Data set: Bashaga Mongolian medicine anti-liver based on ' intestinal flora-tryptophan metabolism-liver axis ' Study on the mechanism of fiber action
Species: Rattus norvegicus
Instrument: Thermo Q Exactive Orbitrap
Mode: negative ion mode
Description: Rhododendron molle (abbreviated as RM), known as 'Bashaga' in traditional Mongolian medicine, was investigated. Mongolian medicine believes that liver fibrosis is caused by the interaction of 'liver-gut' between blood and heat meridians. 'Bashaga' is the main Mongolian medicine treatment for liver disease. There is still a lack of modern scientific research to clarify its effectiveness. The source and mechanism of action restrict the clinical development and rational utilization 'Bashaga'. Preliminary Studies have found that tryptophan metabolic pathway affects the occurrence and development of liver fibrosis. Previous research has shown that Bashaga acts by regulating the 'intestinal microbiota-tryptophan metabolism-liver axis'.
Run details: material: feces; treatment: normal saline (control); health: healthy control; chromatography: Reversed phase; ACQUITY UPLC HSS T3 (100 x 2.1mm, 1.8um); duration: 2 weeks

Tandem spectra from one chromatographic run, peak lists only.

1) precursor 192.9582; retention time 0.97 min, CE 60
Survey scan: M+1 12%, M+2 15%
#Peak m/z, Relative intensity (%)
61.9869, 100

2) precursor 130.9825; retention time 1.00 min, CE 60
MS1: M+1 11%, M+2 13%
#Peak m/z, Relative intensity (%)
102.9876, 20
75.9930, 13
74.9924, 100
61.9870, 48
58.9974, 3

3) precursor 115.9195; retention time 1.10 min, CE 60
#Peak m/z, Relative intensity (%)
115.9195, 6
102.9874, 6
99.9245, 100

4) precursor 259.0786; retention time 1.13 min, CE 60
#Peak m/z, Relative intensity (%)
238.1647, 6
155.0172, 6
118.9650, 78
102.9874, 8
90.9699, 14
87.9239, 8
74.9921, 9
61.9869, 100

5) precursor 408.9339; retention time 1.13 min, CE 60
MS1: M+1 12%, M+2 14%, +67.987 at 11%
#Peak m/z, Relative intensity (%)
333.2563, 30
231.2501, 30
169.0073, 24
102.9873, 100
98.0466, 24

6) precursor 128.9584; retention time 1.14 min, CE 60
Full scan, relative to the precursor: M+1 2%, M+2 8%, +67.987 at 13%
#Peak m/z, Relative intensity (%)
109.4126, 3
61.9869, 100

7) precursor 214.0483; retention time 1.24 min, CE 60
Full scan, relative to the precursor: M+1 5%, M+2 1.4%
#Peak m/z, Relative intensity (%)
144.0081, 3
78.9576, 100

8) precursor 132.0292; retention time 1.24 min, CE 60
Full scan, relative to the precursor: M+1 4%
#Peak m/z, Relative intensity (%)
115.0021, 13
88.0389, 100
71.0123, 78
58.9982, 10

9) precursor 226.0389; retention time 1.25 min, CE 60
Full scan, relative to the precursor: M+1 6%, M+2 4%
#Peak m/z, Relative intensity (%)
80.9637, 100
79.9558, 10

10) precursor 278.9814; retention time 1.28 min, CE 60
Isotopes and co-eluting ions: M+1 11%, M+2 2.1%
#Peak m/z, Relative intensity (%)
240.4847, 99
80.9640, 100
66.9769, 76
63.5279, 87

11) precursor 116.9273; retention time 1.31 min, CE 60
#Peak m/z, Relative intensity (%)
116.9272, 16
100.9246, 8
99.9244, 100

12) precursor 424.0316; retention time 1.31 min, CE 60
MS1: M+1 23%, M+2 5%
#Peak m/z, Relative intensity (%)
355.4377, 89
280.5555, 100
151.4500, 83
141.5748, 80
130.2194, 93
127.7802, 88
94.8142, 83
88.4244, 87
82.7369, 83
67.9315, 81

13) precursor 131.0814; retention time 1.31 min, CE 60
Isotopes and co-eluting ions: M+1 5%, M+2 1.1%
#Peak m/z, Relative intensity (%)
131.0809, 16
108.0327, 17
88.0388, 100
85.1119, 19
71.0124, 45

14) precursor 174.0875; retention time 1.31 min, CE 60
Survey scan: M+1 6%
#Peak m/z, Relative intensity (%)
131.0813, 100
83.0601, 7
80.0257, 3
73.0282, 4

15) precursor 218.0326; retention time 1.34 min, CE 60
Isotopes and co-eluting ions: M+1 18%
#Peak m/z, Relative intensity (%)
207.7513, 33
178.4841, 32
175.8808, 33
153.5661, 31
137.7037, 27
124.7949, 27
124.7858, 29
121.0638, 26
115.4407, 35
114.8277, 28
102.0454, 30
92.3421, 100
84.4635, 26
65.3918, 26
58.4698, 22
54.4894, 24

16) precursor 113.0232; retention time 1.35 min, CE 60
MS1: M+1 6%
#Peak m/z, Relative intensity (%)
92.0860, 40
74.9662, 40
57.0331, 46
55.9214, 33
55.0174, 100

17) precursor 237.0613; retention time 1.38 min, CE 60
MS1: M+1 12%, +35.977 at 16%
#Peak m/z, Relative intensity (%)
145.9272, 18
136.1642, 15
122.8925, 16
94.9155, 56
92.9184, 32
87.9239, 17
82.0283, 18
80.9639, 100
79.9558, 62

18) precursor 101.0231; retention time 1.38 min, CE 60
#Peak m/z, Relative intensity (%)
92.3431, 100
76.6049, 62
74.4928, 59
61.5857, 66
57.4016, 62
55.6737, 54
55.1518, 53
54.2321, 61

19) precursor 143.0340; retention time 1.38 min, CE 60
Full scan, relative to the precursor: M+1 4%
#Peak m/z, Relative intensity (%)
126.3643, 13
114.9685, 15
92.9857, 13
79.9559, 100
58.1526, 11

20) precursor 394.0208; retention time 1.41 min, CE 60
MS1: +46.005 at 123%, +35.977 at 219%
#Peak m/z, Relative intensity (%)
242.2153, 58
135.8389, 65
114.9478, 100
112.9304, 55
104.0894, 54
65.9987, 44

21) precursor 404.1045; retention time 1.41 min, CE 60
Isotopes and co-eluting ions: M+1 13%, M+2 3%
#Peak m/z, Relative intensity (%)
61.9870, 100

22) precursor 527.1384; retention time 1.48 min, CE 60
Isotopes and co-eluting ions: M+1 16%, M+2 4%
#Peak m/z, Relative intensity (%)
110.9840, 15
78.9577, 100

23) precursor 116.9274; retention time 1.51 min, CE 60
#Peak m/z, Relative intensity (%)
116.9273, 15
100.9245, 9
99.9245, 100
92.3419, 4

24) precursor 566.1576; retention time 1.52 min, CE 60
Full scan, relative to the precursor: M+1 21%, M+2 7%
#Peak m/z, Relative intensity (%)
61.9870, 100

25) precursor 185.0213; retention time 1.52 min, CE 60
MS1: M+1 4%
#Peak m/z, Relative intensity (%)
110.9837, 4
78.9576, 100

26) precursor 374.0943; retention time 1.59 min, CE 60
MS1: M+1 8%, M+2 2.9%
#Peak m/z, Relative intensity (%)
163.7964, 3
61.9869, 100

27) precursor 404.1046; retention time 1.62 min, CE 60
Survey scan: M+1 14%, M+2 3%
#Peak m/z, Relative intensity (%)
61.9869, 100

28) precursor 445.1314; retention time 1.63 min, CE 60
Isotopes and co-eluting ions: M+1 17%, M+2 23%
#Peak m/z, Relative intensity (%)
423.7101, 6
416.3255, 6
327.3960, 7
128.0363, 5
74.9454, 5
61.9869, 100
59.0030, 4

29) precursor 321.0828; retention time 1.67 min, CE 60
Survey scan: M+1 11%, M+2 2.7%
#Peak m/z, Relative intensity (%)
139.8822, 61
118.9653, 100
114.9477, 58
70.8770, 59
61.9870, 54

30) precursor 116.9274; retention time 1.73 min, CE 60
#Peak m/z, Relative intensity (%)
116.9273, 16
100.9246, 8
99.9245, 100

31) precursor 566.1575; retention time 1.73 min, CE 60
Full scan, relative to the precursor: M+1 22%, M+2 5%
#Peak m/z, Relative intensity (%)
499.6085, 5
240.1271, 6
127.8648, 5
61.9870, 100

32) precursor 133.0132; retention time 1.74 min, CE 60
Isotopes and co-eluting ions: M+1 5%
#Peak m/z, Relative intensity (%)
72.9916, 44
71.0125, 100
57.0617, 7

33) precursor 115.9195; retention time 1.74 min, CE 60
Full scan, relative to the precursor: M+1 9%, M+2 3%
#Peak m/z, Relative intensity (%)
99.9245, 100

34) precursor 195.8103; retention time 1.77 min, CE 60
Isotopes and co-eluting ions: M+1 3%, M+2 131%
#Peak m/z, Relative intensity (%)
103.9189, 100
61.9869, 22

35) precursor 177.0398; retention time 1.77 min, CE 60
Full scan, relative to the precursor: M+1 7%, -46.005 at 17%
#Peak m/z, Relative intensity (%)
106.1161, 80
94.9915, 100
87.9242, 77
73.0283, 93
52.0015, 65

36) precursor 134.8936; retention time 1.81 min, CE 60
#Peak m/z, Relative intensity (%)
100.4617, 100
100.3570, 86
90.5118, 85
81.4265, 94
63.9839, 79
63.6982, 83
55.4749, 97
54.8324, 77

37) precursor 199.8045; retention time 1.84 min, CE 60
#Peak m/z, Relative intensity (%)
114.9505, 72
78.9711, 14
61.9869, 100
61.0938, 13
51.9887, 12

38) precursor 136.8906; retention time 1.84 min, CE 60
#Peak m/z, Relative intensity (%)
116.6020, 60
106.3274, 60
93.0327, 70
92.9184, 100
65.1395, 49

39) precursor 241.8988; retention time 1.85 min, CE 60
#Peak m/z, Relative intensity (%)
103.9189, 100
61.9869, 19

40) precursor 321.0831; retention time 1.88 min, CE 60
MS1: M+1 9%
#Peak m/z, Relative intensity (%)
230.8883, 94
219.7539, 91
214.0697, 92
190.1220, 89
103.0667, 83
83.9726, 87
63.9968, 100

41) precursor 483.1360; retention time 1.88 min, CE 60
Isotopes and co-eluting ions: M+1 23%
#Peak m/z, Relative intensity (%)
442.9911, 82
283.8029, 76
182.3766, 72
110.6429, 71
105.5807, 76
92.3408, 89
61.9868, 100

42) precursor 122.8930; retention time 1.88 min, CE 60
#Peak m/z, Relative intensity (%)
116.8782, 21
114.1570, 22
87.9238, 100
63.6336, 20
58.7887, 18
58.3880, 21
57.5096, 19
52.9060, 19

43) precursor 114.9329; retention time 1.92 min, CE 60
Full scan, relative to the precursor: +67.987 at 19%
#Peak m/z, Relative intensity (%)
114.9332, 21
108.2029, 14
99.9244, 100
97.9301, 86
92.3419, 15
73.4837, 15
69.3330, 13
66.2852, 14
64.1251, 14
63.6281, 15
63.3983, 12
50.6049, 13

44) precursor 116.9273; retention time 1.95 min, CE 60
#Peak m/z, Relative intensity (%)
116.9273, 14
100.9246, 9
99.9244, 100

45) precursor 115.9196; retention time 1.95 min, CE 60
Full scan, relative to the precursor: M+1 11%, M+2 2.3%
#Peak m/z, Relative intensity (%)
99.9244, 100

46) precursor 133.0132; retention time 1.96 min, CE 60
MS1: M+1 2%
#Peak m/z, Relative intensity (%)
116.0139, 46
94.1187, 51
71.0122, 100
51.9329, 47

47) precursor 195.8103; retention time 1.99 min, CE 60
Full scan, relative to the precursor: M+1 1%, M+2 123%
#Peak m/z, Relative intensity (%)
103.9189, 100
61.9870, 20

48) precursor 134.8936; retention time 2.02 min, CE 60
#Peak m/z, Relative intensity (%)
99.0739, 53
98.1542, 55
92.3437, 100
73.4615, 46
69.3800, 44
62.4974, 49
60.0469, 50

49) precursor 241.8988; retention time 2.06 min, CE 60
#Peak m/z, Relative intensity (%)
103.9189, 100
61.9869, 19

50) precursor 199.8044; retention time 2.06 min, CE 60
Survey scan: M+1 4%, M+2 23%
#Peak m/z, Relative intensity (%)
114.9506, 47
78.0054, 38
61.9869, 100
50.0544, 33

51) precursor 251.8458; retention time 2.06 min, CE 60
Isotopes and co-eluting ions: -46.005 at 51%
#Peak m/z, Relative intensity (%)
208.0523, 60
159.0319, 61
137.8706, 54
103.9187, 100
98.0614, 51
80.9637, 93
61.9870, 69
54.0780, 48
52.9044, 49

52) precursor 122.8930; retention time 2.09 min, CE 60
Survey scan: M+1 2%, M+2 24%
#Peak m/z, Relative intensity (%)
111.2623, 22
90.9650, 20
87.9238, 100
79.9559, 23
77.6877, 21
63.1912, 18
51.5119, 20
51.4560, 17

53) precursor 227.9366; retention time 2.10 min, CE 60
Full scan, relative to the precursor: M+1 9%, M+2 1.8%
#Peak m/z, Relative intensity (%)
184.8937, 75
128.1986, 69
99.9243, 69
94.8924, 66
92.3434, 100
85.8518, 68
72.4622, 61
72.4172, 65
71.2083, 65
56.7532, 55

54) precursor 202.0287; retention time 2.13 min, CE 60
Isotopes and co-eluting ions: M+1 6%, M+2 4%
#Peak m/z, Relative intensity (%)
102.6928, 4
101.1185, 4
92.3440, 7
80.9637, 26
79.9559, 100
75.7703, 4
64.7697, 4

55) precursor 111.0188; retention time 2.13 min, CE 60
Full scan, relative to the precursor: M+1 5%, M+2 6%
#Peak m/z, Relative intensity (%)
111.0188, 100
97.0561, 50
92.3452, 58
65.1646, 46

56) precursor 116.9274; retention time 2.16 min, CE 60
#Peak m/z, Relative intensity (%)
116.9272, 15
100.9246, 9
99.9244, 100

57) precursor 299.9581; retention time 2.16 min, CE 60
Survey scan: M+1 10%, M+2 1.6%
#Peak m/z, Relative intensity (%)
191.7335, 22
144.1165, 23
92.3439, 100
90.3574, 21
79.9461, 22
76.4867, 21
72.7554, 20
65.4714, 18
58.8635, 22

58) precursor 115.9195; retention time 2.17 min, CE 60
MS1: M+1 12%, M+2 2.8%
#Peak m/z, Relative intensity (%)
99.9244, 100

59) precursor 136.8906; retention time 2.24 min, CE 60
#Peak m/z, Relative intensity (%)
93.0444, 100
93.0334, 16
92.9187, 13
66.0334, 44
62.9384, 7

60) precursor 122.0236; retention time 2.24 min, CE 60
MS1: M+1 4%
#Peak m/z, Relative intensity (%)
97.3602, 53
92.3430, 100
64.7441, 53
52.5438, 43

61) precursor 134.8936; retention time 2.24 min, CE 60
#Peak m/z, Relative intensity (%)
107.0352, 100
92.0239, 43
59.9743, 10
58.9114, 11

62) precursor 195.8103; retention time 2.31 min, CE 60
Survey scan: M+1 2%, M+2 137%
#Peak m/z, Relative intensity (%)
103.9189, 100
61.9869, 21

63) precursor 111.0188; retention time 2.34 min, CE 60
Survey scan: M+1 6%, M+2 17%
#Peak m/z, Relative intensity (%)
104.2447, 65
92.3413, 100
91.4374, 56
50.2536, 53

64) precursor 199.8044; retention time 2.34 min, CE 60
#Peak m/z, Relative intensity (%)
134.6279, 21
121.1414, 20
114.9508, 34
61.9868, 100

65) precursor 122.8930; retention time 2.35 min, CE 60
#Peak m/z, Relative intensity (%)
103.0374, 16
96.9601, 16
88.0609, 15
87.9239, 100
71.9860, 15
69.0127, 17

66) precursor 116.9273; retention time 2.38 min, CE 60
#Peak m/z, Relative intensity (%)
116.9273, 16
100.9245, 10
99.9244, 100

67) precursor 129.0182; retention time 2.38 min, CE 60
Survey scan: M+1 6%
#Peak m/z, Relative intensity (%)
101.2023, 100
57.0326, 98

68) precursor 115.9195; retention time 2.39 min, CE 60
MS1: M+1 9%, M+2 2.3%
#Peak m/z, Relative intensity (%)
99.9244, 100

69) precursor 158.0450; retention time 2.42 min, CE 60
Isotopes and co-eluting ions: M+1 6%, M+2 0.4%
#Peak m/z, Relative intensity (%)
128.0340, 21
119.1165, 6
97.0471, 5
96.0440, 100
82.0284, 81
81.0205, 6
74.0232, 6
69.0210, 5
60.9429, 4

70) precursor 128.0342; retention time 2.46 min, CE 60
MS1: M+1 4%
#Peak m/z, Relative intensity (%)
85.0280, 100
71.0221, 69
67.9996, 76
60.0658, 70
58.9123, 77
53.9603, 64

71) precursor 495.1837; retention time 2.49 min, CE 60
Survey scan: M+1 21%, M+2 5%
#Peak m/z, Relative intensity (%)
144.9700, 3
100.0391, 22
89.0231, 39
71.0122, 13
61.9870, 28
59.0124, 100
58.0283, 5
58.0046, 3

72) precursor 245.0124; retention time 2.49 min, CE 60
#Peak m/z, Relative intensity (%)
201.2393, 4
129.9158, 3
119.0490, 19
106.0350, 3
88.0390, 5
80.9638, 100
79.9559, 73
58.0284, 7

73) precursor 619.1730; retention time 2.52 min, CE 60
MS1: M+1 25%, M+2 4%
#Peak m/z, Relative intensity (%)
469.8390, 20
364.2278, 18
138.1628, 20
79.9559, 28
75.0073, 100
69.9513, 16
59.0123, 26
57.0332, 16

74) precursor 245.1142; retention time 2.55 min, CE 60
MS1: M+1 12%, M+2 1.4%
#Peak m/z, Relative intensity (%)
222.0098, 5
166.8420, 6
119.0488, 14
102.9745, 6
80.9637, 100
79.9559, 76
66.9709, 5
58.0283, 8
